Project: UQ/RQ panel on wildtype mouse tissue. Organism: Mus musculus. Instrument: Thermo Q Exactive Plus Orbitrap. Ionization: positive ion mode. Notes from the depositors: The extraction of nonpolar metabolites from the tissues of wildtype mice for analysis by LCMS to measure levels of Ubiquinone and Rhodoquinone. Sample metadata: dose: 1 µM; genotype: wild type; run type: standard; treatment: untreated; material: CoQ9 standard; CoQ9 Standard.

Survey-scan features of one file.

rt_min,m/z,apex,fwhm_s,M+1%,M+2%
5.74,831.621,1.7e4,15,-,-
5.74,795.564,1.7e4,6,-,-
5.74,662.439,1.6e4,4,-,-
5.74,880.645,1.6e4,5,-,-
5.74,643.446,1.6e4,16,-,-
5.75,679.477,3.2e4,36,-,-
5.75,864.647,2.1e4,4,-,-
5.75,815.643,2.0e4,2,-,-
5.75,851.583,1.9e4,4,-,-
5.75,728.468,1.8e4,18,-,-
5.75,873.768,1.7e4,4,-,-
5.75,767.527,1.7e4,7,-,-
5.75,721.494,1.6e4,8,-,-
5.75,607.395,1.5e4,14,-,-
5.75,850.725,1.5e4,10,-,-
5.76,645.455,3.3e4,26,-,-
5.76,967.693,3.0e4,13,-,-
5.76,649.450,2.9e4,6,47,-
5.76,942.712,2.9e4,8,-,-
5.76,961.714,2.8e4,33,44,-
5.76,952.704,2.7e4,10,-,-
5.76,950.692,2.6e4,10,-,-
5.76,771.609,2.3e4,7,-,-
5.76,948.699,2.3e4,4,-,-
5.76,829.607,2.2e4,10,-,-
5.76,877.737,2.1e4,7,56,-
5.76,821.613,2.1e4,6,-,-
5.76,665.581,2.0e4,7,-,-
5.76,800.576,2.0e4,12,-,-
5.76,973.743,1.7e4,6,-,-
5.76,900.686,1.7e4,9,-,-
5.77,635.461,2.2e4,31,-,-
5.79,954.717,2.1e4,4,-,-
5.79,753.513,1.7e4,23,-,-
5.79,699.405,1.6e4,6,-,-
5.80,614.487,2.0e4,26,-,-
5.83,890.686,3.2e4,10,-,-
5.83,837.585,3.0e4,7,-,-
5.83,642.370,2.7e4,13,-,-
5.83,769.598,2.2e4,5,-,-
5.83,781.599,2.1e4,29,-,-
5.83,971.744,1.7e4,17,-,-
5.83,767.545,1.6e4,12,-,-
5.84,677.475,3.3e4,25,-,-
5.84,954.733,2.9e4,3,-,-
5.84,944.715,2.9e4,23,-,-
5.84,673.499,2.8e4,6,-,-
5.84,793.590,2.7e4,29,46,-
5.84,859.684,2.7e4,28,-,-
5.84,723.504,2.6e4,50,-,-
5.84,814.634,2.5e4,6,-,-
5.84,864.636,2.5e4,10,-,-
5.84,809.567,2.4e4,7,-,-
5.84,930.667,2.4e4,4,-,-
5.84,827.607,2.3e4,7,-,-
5.84,611.354,2.1e4,14,-,-
5.84,773.431,2.1e4,7,-,-
5.84,757.597,2.1e4,13,-,-
5.84,761.576,2.1e4,40,-,-
5.84,603.449,2.0e4,7,-,-
5.84,829.623,2.0e4,14,68,-
5.84,948.693,1.9e4,15,-,-
5.84,970.725,1.9e4,33,-,-
5.84,833.602,1.8e4,15,-,-
5.84,731.550,1.8e4,15,-,-
5.84,650.438,1.8e4,7,-,-
5.84,758.577,1.8e4,26,-,-
5.84,755.577,1.8e4,7,-,-
5.84,812.606,1.7e4,4,-,-
5.84,851.604,1.7e4,12,-,-
5.84,946.726,1.7e4,5,-,-
5.84,816.654,1.7e4,13,-,-
5.84,973.730,1.7e4,7,-,-
5.84,977.724,1.6e4,7,-,-
5.84,862.753,1.6e4,36,-,-
5.84,601.613,1.6e4,26,-,-
5.84,844.717,1.6e4,3,-,-
5.84,956.731,1.6e4,10,-,-
5.84,691.495,1.5e4,15,-,-
5.85,965.725,1.9e4,5,-,-
5.87,723.515,2.3e4,7,-,-
5.90,863.634,3.1e4,8,-,-
5.90,670.201,2.2e4,7,41,75
5.90,603.444,1.8e4,11,-,-
5.90,859.671,1.7e4,6,-,-
5.90,699.392,1.6e4,2,-,-
5.90,611.611,1.6e4,7,-,-
5.90,621.630,1.6e4,14,-,-
5.90,733.544,1.6e4,17,-,-
5.93,947.694,3.1e4,12,-,-
5.93,879.743,3.1e4,25,-,-
5.93,888.781,2.9e4,4,-,-
5.93,877.732,2.8e4,12,-,-
5.93,605.407,2.8e4,27,-,-
5.93,842.688,2.6e4,4,-,-
5.93,835.576,2.6e4,21,-,-
5.93,942.727,2.6e4,11,-,-
5.93,659.526,2.5e4,40,-,-
5.93,827.596,2.3e4,6,-,-
5.93,963.713,2.2e4,14,-,-
